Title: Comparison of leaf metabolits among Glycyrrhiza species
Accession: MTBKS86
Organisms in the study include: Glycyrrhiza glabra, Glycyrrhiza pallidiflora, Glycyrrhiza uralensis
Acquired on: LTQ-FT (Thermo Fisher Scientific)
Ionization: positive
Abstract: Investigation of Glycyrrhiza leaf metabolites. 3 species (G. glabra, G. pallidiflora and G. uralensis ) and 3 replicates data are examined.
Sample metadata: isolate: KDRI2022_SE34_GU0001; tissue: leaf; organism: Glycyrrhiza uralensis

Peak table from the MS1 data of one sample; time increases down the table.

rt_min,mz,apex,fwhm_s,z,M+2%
33.09,479.119,3.6e4,11,1,-
33.09,905.200,3.4e4,9,1,-
33.09,236.184,1.8e4,6,-,-
33.11,949.262,2.2e4,8,1,-
33.11,1179.281,1.8e4,8,1,-
33.14,457.074,3.7e4,12,-,-
33.14,603.096,3.4e4,10,-,-
33.14,377.042,3.4e4,10,-,-
33.14,581.091,2.5e4,10,-,-
33.14,435.080,2.4e4,10,-,-
33.14,624.203,2.2e4,8,1,-
33.14,629.158,2.1e4,10,1,-
33.14,581.105,2.1e4,8,-,-
33.20,498.250,3.1e4,13,-,-
33.23,886.408,7.8e4,8,1,-
33.23,891.364,5.7e4,10,1,-
33.23,538.286,2.7e4,12,-,-
33.23,543.242,2.5e4,15,-,-
33.23,504.211,2.2e4,5,-,-
33.23,707.328,1.9e4,6,-,-
33.23,869.382,1.9e4,8,-,-
33.23,545.275,1.7e4,6,-,-
33.26,609.218,4.9e4,13,1,-
33.26,308.002,3.8e4,12,-,-
33.26,454.167,1.8e4,8,-,-
33.26,236.184,1.8e4,22,-,-
33.28,626.245,4.4e4,11,1,-
33.28,730.256,3.4e4,8,-,-
33.28,463.218,3.3e4,12,1,-
33.28,498.238,2.1e4,11,-,-
33.28,503.193,2.0e4,12,1,-
33.31,943.273,2.3e4,10,1,-
33.31,445.207,1.7e4,10,-,-
33.33,1123.679,8.3e4,58,1,30
33.33,559.143,5.9e4,10,1,-
33.33,537.161,3.8e4,10,1,-
33.33,438.233,3.6e4,7,-,-
33.36,554.187,7.1e4,10,1,-
33.36,555.111,2.4e4,10,-,-
33.36,533.122,1.8e4,9,-,-
